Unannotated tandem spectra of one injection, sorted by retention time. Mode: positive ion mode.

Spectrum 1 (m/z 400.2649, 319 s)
strong [> 20 %]: 145.104, 179.139, 197.035, 240.984, 243.149, 268.177, 299.195, 327.188, 331.205, 342.245, 345.722, 359.107, 364.250, 373.758, 375.250, 382.746, 386.309, 398.235.

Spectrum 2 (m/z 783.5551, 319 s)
strong [> 20 %]: 783.553. weak [≤ 20 %]: 129.104, 161.132, 226.950, 286.087, 337.877, 380.161, 381.202, 414.109, 434.156, 458.284, 461.229, 642.797, 659.259, 665.087, 666.869, 685.270, 709.349.

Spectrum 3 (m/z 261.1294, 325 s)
strong [> 20 %]: 259.109, 261.130. weak [≤ 20 %]: 56.903, 107.088, 110.012, 112.031, 118.037, 118.923, 131.004, 134.030, 143.996, 159.080, 192.939, 193.086, 199.150, 202.104, 204.127, 252.943.

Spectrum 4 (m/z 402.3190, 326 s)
strong [> 20 %]: 292.298, 338.304, 339.305. weak [≤ 20 %]: 93.075, 109.099, 114.057, 129.079, 132.104, 171.036, 192.097, 201.002, 219.027, 259.105, 286.178, 293.308, 323.145, 338.217, 400.224.

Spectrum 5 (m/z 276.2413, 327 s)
strong [> 20 %]: 190.134, 276.242. weak [≤ 20 %]: 147.120, 148.109, 149.115, 150.102, 176.119, 177.098, 191.139, 192.148, 192.174, 193.183, 204.148, 205.156, 234.221, 236.222, 245.117, 261.218.

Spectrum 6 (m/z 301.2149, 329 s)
strong [> 20 %]: 129.066, 131.086, 183.116, 204.148, 216.149. weak [≤ 20 %]: 143.081, 155.082, 157.096, 158.072, 166.076, 171.047, 175.150, 181.104, 190.140, 200.853, 205.145, 237.089, 241.170.

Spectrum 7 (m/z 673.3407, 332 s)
strong [> 20 %]: 673.343. weak [≤ 20 %]: 143.085, 157.098, 163.147, 164.920, 175.157, 199.111, 241.164, 241.195, 259.205, 276.242, 277.243, 301.266, 329.097, 331.966, 379.335, 389.256, 520.198.

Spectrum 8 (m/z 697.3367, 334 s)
strong [> 20 %]: 400.922, 697.340. weak [≤ 20 %]: 155.079, 247.216, 256.887, 329.180, 335.220, 338.873, 340.208, 352.957, 391.243, 393.193, 408.883, 416.224, 419.246, 421.253, 537.244, 599.396.

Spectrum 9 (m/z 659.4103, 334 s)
strong [> 20 %]: 48.924, 107.014, 127.041, 142.940, 175.115, 235.053, 244.881, 258.135, 328.190, 329.169, 357.197, 373.186, 398.256, 403.220, 456.909, 641.335, 657.397, 659.417.

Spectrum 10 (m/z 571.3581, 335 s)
strong [> 20 %]: 571.358. weak [≤ 20 %]: 116.069, 117.067, 219.198, 236.119, 237.135, 267.182, 279.125, 297.128, 298.206, 311.107, 315.083, 327.676, 359.756, 394.306, 458.182, 503.101, 553.252.

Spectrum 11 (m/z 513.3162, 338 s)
strong [> 20 %]: 93.069, 97.107, 179.112, 184.068, 189.089, 213.042, 220.925, 234.992, 348.226, 369.221, 385.074, 403.184, 412.723, 452.183, 505.533, 510.272, 511.270, 511.335.

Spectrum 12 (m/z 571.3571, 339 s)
strong [> 20 %]: 571.361. weak [≤ 20 %]: 133.092, 146.117, 182.081, 185.095, 230.118, 237.841, 239.239, 320.201, 347.972, 349.229, 375.199, 389.254, 447.249, 481.283, 511.340, 552.390, 553.427.

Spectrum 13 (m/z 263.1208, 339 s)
strong [> 20 %]: 95.090, 112.992, 119.027, 120.054, 121.040, 126.027, 128.023, 131.001, 140.014, 140.987, 149.061, 156.033, 203.022, 261.129. weak [≤ 20 %]: 134.035, 142.025, 191.138, 196.056.

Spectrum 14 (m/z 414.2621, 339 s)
strong [> 20 %]: 109.104, 115.085, 119.084, 131.092, 181.977, 217.081, 244.168, 248.108, 251.139, 259.195, 261.002, 267.992, 281.073, 306.125, 312.277, 321.042, 348.165, 390.172.

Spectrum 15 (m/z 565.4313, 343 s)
strong [> 20 %]: 114.128. weak [≤ 20 %]: 100.114, 115.132, 123.084, 145.053, 255.207, 256.206, 261.108, 280.193, 311.231, 312.223, 321.053, 338.335, 382.303, 395.069, 424.982, 479.202, 548.382.

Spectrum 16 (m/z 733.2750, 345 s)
strong [> 20 %]: 461.027, 463.021, 479.035, 637.338, 733.280. weak [≤ 20 %]: 227.133, 279.042, 351.198, 358.996, 366.138, 381.070, 400.997, 417.268, 462.038, 477.009, 481.056, 497.052, 704.428.

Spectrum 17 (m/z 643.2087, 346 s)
strong [> 20 %]: 643.214. weak [≤ 20 %]: 104.111, 121.101, 141.055, 145.049, 167.116, 183.111, 184.076, 294.055, 304.199, 326.194, 357.206, 358.213, 373.113, 376.244, 467.348, 496.694, 641.486.

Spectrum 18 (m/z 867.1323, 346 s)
strong [> 20 %]: 365.106. weak [≤ 20 %]: 185.041, 347.094, 366.112, 367.109, 389.221, 427.052, 428.047.

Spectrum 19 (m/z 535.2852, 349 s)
strong [> 20 %]: 532.237, 533.345, 535.287. weak [≤ 20 %]: 107.967, 110.101, 126.105, 145.102, 184.071, 185.044, 257.142, 320.172, 331.111, 332.892, 353.289, 381.210, 389.272, 477.300, 533.247.

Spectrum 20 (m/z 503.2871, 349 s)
strong [> 20 %]: 119.087, 121.101, 133.100, 135.116, 145.103, 147.115, 149.133, 159.117, 161.133, 175.149, 187.148, 189.164, 191.178, 201.170, 203.179, 213.171, 217.195, 500.380.

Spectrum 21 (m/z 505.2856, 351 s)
strong [> 20 %]: 107.088, 109.101, 121.101, 133.101, 135.117, 147.115, 149.133, 159.114, 175.150, 187.146, 189.163, 191.176, 203.178, 204.184, 213.164, 217.188, 218.199, 243.212.

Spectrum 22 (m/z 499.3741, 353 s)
strong [> 20 %]: 499.376. weak [≤ 20 %]: 122.108, 137.133, 147.118, 161.097, 163.114, 171.114, 234.229, 260.928, 261.184, 281.243, 290.211, 331.256, 351.321, 365.133, 401.191, 404.148, 497.362.

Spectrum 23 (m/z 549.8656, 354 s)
strong [> 20 %]: 184.961, 214.965, 226.994, 228.990, 305.912, 306.913, 307.908, 309.909. weak [≤ 20 %]: 136.052, 147.070, 186.959, 276.018, 276.879, 301.207, 312.199, 488.223, 531.834, 547.321.

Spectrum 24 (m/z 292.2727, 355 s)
strong [> 20 %]: 197.046, 292.275. weak [≤ 20 %]: 95.061, 102.968, 105.069, 117.072, 121.063, 121.107, 135.117, 181.051, 191.031, 201.005, 204.906, 225.044, 235.089, 250.257, 257.189, 265.185.

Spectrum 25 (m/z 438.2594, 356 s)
strong [> 20 %]: 98.060, 144.065. weak [≤ 20 %]: 119.088, 133.082, 137.140, 139.032, 142.080, 145.069, 221.097, 227.135, 227.958, 239.193, 284.087, 291.124, 297.128, 347.192, 349.273, 435.284.

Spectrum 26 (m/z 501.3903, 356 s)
strong [> 20 %]: 501.391. weak [≤ 20 %]: 107.088, 117.072, 125.093, 135.122, 159.125, 161.132, 168.175, 176.985, 213.065, 250.084, 286.117, 310.230, 330.134, 406.303, 457.305, 482.427, 499.367.

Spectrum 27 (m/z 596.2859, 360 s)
strong [> 20 %]: 596.287. weak [≤ 20 %]: 131.089, 142.935, 167.098, 233.146, 290.201, 373.193, 415.176, 513.347, 534.291, 547.325, 558.333, 579.307, 592.148, 592.957, 593.222, 594.230, 594.352.

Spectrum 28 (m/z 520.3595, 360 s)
strong [> 20 %]: 520.364. weak [≤ 20 %]: 100.115, 119.083, 144.104, 150.128, 173.127, 184.074, 236.150, 237.162, 260.199, 279.038, 313.280, 339.269, 355.275, 379.188, 380.161, 437.342, 494.315.

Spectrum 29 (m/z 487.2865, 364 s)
strong [> 20 %]: 313.271, 485.321, 487.292. weak [≤ 20 %]: 106.071, 182.051, 187.112, 215.139, 229.098, 229.149, 262.067, 267.026, 267.133, 272.245, 345.167, 351.238, 359.220, 412.294, 485.281.

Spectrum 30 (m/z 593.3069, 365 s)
strong [> 20 %]: 533.287, 593.309. weak [≤ 20 %]: 105.065, 185.141, 273.145, 311.150, 313.181, 345.651, 355.192, 417.223, 473.268, 492.259, 527.413, 534.298, 535.303, 545.379, 554.311, 568.290.

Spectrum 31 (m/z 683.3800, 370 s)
strong [> 20 %]: 123.116, 175.147, 187.146, 189.164, 192.177, 195.175, 196.178, 207.171, 227.181, 271.238, 283.247, 313.253, 415.248, 419.261, 423.363, 424.363, 441.369, 575.369.

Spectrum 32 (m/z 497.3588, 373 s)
strong [> 20 %]: 104.107, 184.073, 497.360. weak [≤ 20 %]: 109.103, 121.102, 177.096, 230.036, 239.146, 262.092, 267.234, 313.272, 314.273, 326.276, 332.176, 372.194, 407.280, 460.254, 495.340.

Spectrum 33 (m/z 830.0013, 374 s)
strong [> 20 %]: 718.366, 718.450, 719.448, 815.489, 816.503, 826.425. weak [≤ 20 %]: 158.972, 226.944, 338.968, 357.201, 477.287, 478.217, 499.402, 517.292, 570.256, 720.470, 727.151, 764.954.

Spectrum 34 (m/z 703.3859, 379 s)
strong [> 20 %]: 703.388. weak [≤ 20 %]: 158.964, 165.125, 191.110, 252.023, 321.142, 349.265, 351.234, 363.191, 385.232, 409.276, 434.209, 465.070, 497.318, 503.176, 623.273, 701.412, 701.449.

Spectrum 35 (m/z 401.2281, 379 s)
strong [> 20 %]: 145.101, 246.124, 339.164, 341.210, 342.203, 357.167, 401.227. weak [≤ 20 %]: 181.088, 183.024, 203.178, 215.147, 223.156, 242.026, 286.254, 288.143, 292.296, 295.069, 308.157.

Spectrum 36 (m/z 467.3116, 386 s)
strong [> 20 %]: 467.313. weak [≤ 20 %]: 118.075, 150.064, 158.972, 168.077, 199.141, 216.179, 255.201, 311.222, 328.284, 347.199, 365.295, 381.299, 381.885, 423.182, 426.196, 449.301, 450.402.

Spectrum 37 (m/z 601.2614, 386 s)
strong [> 20 %]: 601.266. weak [≤ 20 %]: 142.939, 163.002, 210.138, 234.034, 246.190, 269.068, 279.067, 318.180, 319.193, 321.241, 339.155, 392.702, 524.285, 539.265, 541.300, 580.279, 598.337.

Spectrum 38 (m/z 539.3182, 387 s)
strong [> 20 %]: 269.220, 537.342, 539.321. weak [≤ 20 %]: 135.089, 142.937, 145.102, 162.139, 171.115, 191.174, 203.177, 205.012, 245.223, 270.235, 287.237, 456.217, 477.429, 497.349, 500.372.

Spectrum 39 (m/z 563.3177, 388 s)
strong [> 20 %]: 563.319. weak [≤ 20 %]: 104.104, 132.101, 161.132, 184.062, 197.046, 246.124, 285.185, 321.113, 325.022, 373.297, 393.296, 450.195, 475.310, 484.663, 496.354, 503.306, 507.503.

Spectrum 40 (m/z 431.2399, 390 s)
strong [> 20 %]: 123.117, 131.093, 139.032, 148.004, 153.125, 181.096, 293.220, 365.209, 371.221. weak [≤ 20 %]: 135.041, 155.082, 174.098, 211.112, 314.084, 327.223, 372.226, 429.338, 431.241.

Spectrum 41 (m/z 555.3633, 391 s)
strong [> 20 %]: 553.351, 555.367. weak [≤ 20 %]: 116.073, 168.078, 175.165, 237.162, 274.915, 287.256, 351.276, 395.117, 434.007, 462.063, 467.284, 493.332, 494.331, 495.341, 496.348, 533.273.

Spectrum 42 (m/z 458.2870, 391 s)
strong [> 20 %]: 121.103, 133.104, 135.115, 147.116, 159.117, 188.064, 311.219, 398.269, 439.361, 440.360, 456.307, 458.288. weak [≤ 20 %]: 165.128, 219.179, 223.168, 231.172, 399.271, 456.215.

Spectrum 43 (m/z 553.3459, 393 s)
strong [> 20 %]: 289.155, 392.676, 551.296, 553.350. weak [≤ 20 %]: 107.085, 132.092, 135.004, 135.115, 159.118, 187.085, 209.133, 211.144, 287.169, 346.118, 358.949, 422.222, 467.262, 497.373.

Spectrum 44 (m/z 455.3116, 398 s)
strong [> 20 %]: 453.320, 455.311. weak [≤ 20 %]: 137.102, 137.133, 159.115, 168.064, 169.097, 173.132, 176.152, 203.181, 221.138, 229.170, 239.017, 281.290, 305.178, 312.202, 345.144, 362.153.

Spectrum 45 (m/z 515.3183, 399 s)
strong [> 20 %]: 515.320. weak [≤ 20 %]: 118.091, 135.101, 136.084, 252.145, 275.159, 293.063, 329.183, 353.266, 354.274, 361.184, 363.196, 413.301, 435.295, 453.299, 454.301, 455.304, 513.365.

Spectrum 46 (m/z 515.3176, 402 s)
strong [> 20 %]: 513.361, 515.321. weak [≤ 20 %]: 109.066, 146.114, 155.007, 156.973, 160.080, 173.132, 196.128, 209.115, 216.027, 227.183, 279.111, 313.126, 315.276, 391.280, 436.256, 453.303.

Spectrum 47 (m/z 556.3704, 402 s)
strong [> 20 %]: 291.133, 553.350, 554.351, 556.370. weak [≤ 20 %]: 161.104, 255.166, 273.201, 273.257, 307.104, 325.105, 341.198, 420.333, 423.150, 451.205, 464.227, 493.326, 495.353, 497.314.

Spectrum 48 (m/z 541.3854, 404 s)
strong [> 20 %]: 481.362, 541.385. weak [≤ 20 %]: 104.109, 107.051, 121.065, 133.064, 163.110, 233.149, 262.141, 301.137, 371.157, 397.287, 413.268, 427.204, 451.496, 479.333, 502.355, 526.315.

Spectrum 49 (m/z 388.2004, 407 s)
strong [> 20 %]: 388.201. weak [≤ 20 %]: 91.068, 95.087, 97.109, 107.087, 121.100, 123.110, 126.023, 152.158, 163.085, 203.107, 205.194, 208.126, 210.057, 229.194, 235.113, 235.244, 372.274.

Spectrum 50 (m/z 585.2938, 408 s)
strong [> 20 %]: 315.132, 316.135. weak [≤ 20 %]: 313.116, 317.139, 499.378.

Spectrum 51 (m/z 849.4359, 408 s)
strong [> 20 %]: 309.115, 327.127, 373.234, 375.248, 497.361, 499.377, 500.381. weak [≤ 20 %]: 310.118, 311.130, 312.130, 316.143, 325.110, 328.128, 371.219, 374.239, 498.363, 502.391, 578.258.

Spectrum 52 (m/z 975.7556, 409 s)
strong [> 20 %]: 497.359, 498.362, 499.378, 500.381. weak [≤ 20 %]: 184.079, 219.092, 311.258, 325.188, 341.199, 430.056, 495.343, 496.354, 499.319, 501.390, 605.266, 650.738, 702.369, 933.410.

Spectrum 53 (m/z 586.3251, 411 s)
strong [> 20 %]: 209.092, 315.128, 568.321, 569.317, 586.329. weak [≤ 20 %]: 150.125, 165.125, 215.147, 236.176, 245.114, 266.139, 307.198, 334.898, 339.192, 389.291, 423.283, 443.062, 561.295.

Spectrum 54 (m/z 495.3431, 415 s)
strong [> 20 %]: 127.075, 495.345. weak [≤ 20 %]: 109.103, 128.077, 132.104, 147.973, 160.945, 173.106, 189.168, 238.990, 244.168, 268.227, 302.237, 348.248, 367.301, 455.322, 483.223, 493.309.

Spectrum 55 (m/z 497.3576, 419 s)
strong [> 20 %]: 455.312, 495.347, 497.360. weak [≤ 20 %]: 93.073, 168.076, 185.073, 203.130, 251.066, 345.118, 405.204, 411.219, 422.728, 437.301, 438.299, 439.322, 459.179, 473.312, 478.396.

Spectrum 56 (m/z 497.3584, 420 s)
strong [> 20 %]: 495.346, 497.361. weak [≤ 20 %]: 104.108, 121.096, 123.044, 147.081, 156.099, 163.106, 200.106, 206.960, 225.115, 236.149, 309.214, 435.234, 437.297, 438.306, 455.310, 495.396.

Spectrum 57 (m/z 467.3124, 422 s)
strong [> 20 %]: 449.303, 450.306, 467.314. weak [≤ 20 %]: 161.092, 163.106, 197.100, 201.082, 202.147, 204.144, 206.974, 211.141, 217.178, 223.104, 248.158, 249.163, 302.178, 356.920, 449.233.

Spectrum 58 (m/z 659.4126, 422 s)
strong [> 20 %]: 329.240, 330.246, 659.415. weak [≤ 20 %]: 187.118, 258.110, 273.159, 279.115, 329.207, 330.204, 341.220, 349.227, 355.224, 371.182, 389.193, 428.164, 465.285, 471.820, 623.374.

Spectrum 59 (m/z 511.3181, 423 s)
strong [> 20 %]: 221.126, 231.121, 449.299, 509.313, 511.321. weak [≤ 20 %]: 107.086, 167.069, 209.152, 215.182, 235.184, 243.180, 256.217, 259.069, 306.173, 329.208, 336.123, 437.175, 468.316.

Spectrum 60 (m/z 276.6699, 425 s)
strong [> 20 %]: 121.103, 130.051, 158.120, 164.076, 172.098, 184.103, 195.065, 198.122, 209.087, 211.122, 212.115, 217.127, 226.132, 233.082, 238.144, 247.156, 248.158, 257.164.

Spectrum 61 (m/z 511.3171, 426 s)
strong [> 20 %]: 145.104, 155.074, 177.128, 203.178, 221.079, 268.123, 305.171, 316.122, 350.299, 470.226, 509.260, 509.451, 511.323. weak [≤ 20 %]: 139.039, 207.143, 245.020, 276.266, 294.195.

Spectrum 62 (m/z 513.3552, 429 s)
strong [> 20 %]: 402.264, 511.328, 511.385, 513.358. weak [≤ 20 %]: 214.144, 226.946, 234.903, 287.195, 317.256, 319.869, 331.154, 351.296, 357.209, 369.316, 430.283, 451.277, 464.208, 471.366.

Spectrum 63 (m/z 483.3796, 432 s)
strong [> 20 %]: 483.383. weak [≤ 20 %]: 91.053, 111.047, 124.992, 129.052, 157.018, 165.090, 179.107, 206.128, 218.077, 226.950, 293.172, 393.212, 413.270, 414.264, 433.182, 477.278, 481.355.

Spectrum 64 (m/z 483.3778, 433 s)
strong [> 20 %]: 483.383. weak [≤ 20 %]: 106.090, 133.110, 135.055, 225.032, 230.151, 237.160, 252.149, 281.116, 299.162, 310.103, 365.136, 404.180, 423.367, 451.218, 466.329, 481.333, 481.366.

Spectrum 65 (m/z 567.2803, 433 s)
strong [> 20 %]: 567.282. weak [≤ 20 %]: 142.935, 200.949, 226.953, 243.214, 267.211, 276.196, 293.162, 317.241, 383.315, 390.046, 453.169, 453.279, 478.405, 483.380, 499.374, 501.295, 565.359.

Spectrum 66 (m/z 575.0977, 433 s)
strong [> 20 %]: 399.138, 401.150, 402.153, 403.151, 481.110, 495.147. weak [≤ 20 %]: 111.118, 249.156, 334.153, 367.063, 382.271, 404.154, 485.316, 495.289, 496.158, 513.344, 529.096, 572.364.

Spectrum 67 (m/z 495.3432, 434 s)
strong [> 20 %]: 495.345. weak [≤ 20 %]: 147.110, 150.060, 158.960, 168.069, 225.124, 226.950, 261.143, 287.199, 294.134, 349.179, 425.331, 433.323, 435.283, 453.306, 454.299, 493.254, 493.327.

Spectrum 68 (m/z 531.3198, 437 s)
strong [> 20 %]: 495.347, 531.313. weak [≤ 20 %]: 179.141, 200.131, 209.075, 249.194, 280.849, 312.199, 325.952, 343.213, 349.171, 421.232, 442.300, 443.284, 465.276, 493.757, 496.349, 513.387.

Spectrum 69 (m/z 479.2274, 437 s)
strong [> 20 %]: 479.227. weak [≤ 20 %]: 105.069, 129.075, 135.085, 143.045, 156.084, 159.112, 174.150, 184.968, 199.001, 297.174, 418.276, 421.253, 431.195, 436.310, 438.120, 439.217, 476.261.

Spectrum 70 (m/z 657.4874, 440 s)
strong [> 20 %]: 325.278, 619.120, 655.419, 657.495. weak [≤ 20 %]: 123.042, 149.130, 201.124, 216.150, 248.877, 265.143, 322.130, 353.204, 437.259, 445.198, 459.248, 481.366, 606.413, 654.391.

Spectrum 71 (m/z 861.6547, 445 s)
strong [> 20 %]: 399.321, 401.370, 402.376, 483.508, 484.513. weak [≤ 20 %]: 133.117, 322.287, 398.375, 403.382, 482.461, 483.566, 484.837, 507.014, 516.411, 540.523, 609.950, 615.048, 827.737.

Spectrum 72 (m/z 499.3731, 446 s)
strong [> 20 %]: 481.492, 482.497. weak [≤ 20 %]: 401.219, 483.507.

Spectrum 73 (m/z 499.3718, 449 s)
strong [> 20 %]: 135.117, 227.062, 481.362, 482.368, 497.354, 499.370. weak [≤ 20 %]: 127.115, 162.124, 182.035, 185.133, 286.151, 335.223, 377.233, 433.194, 448.327, 459.333, 466.251, 496.356.

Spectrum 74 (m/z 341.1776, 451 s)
strong [> 20 %]: 184.041, 341.178. weak [≤ 20 %]: 136.993, 145.101, 163.039, 165.019, 165.049, 171.036, 187.072, 195.024, 196.042, 205.053, 227.081, 255.084, 273.112, 276.107, 284.097, 295.144.

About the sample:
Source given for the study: Scleractinia
Instrument: maXis
Preparation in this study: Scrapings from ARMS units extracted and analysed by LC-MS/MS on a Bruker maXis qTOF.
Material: ARMS unit scrapings
Setting: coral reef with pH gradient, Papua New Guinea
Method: maXis qTOF LC-MS
Dataset: Papua New Guinea pH gradient ARMS
MassIVE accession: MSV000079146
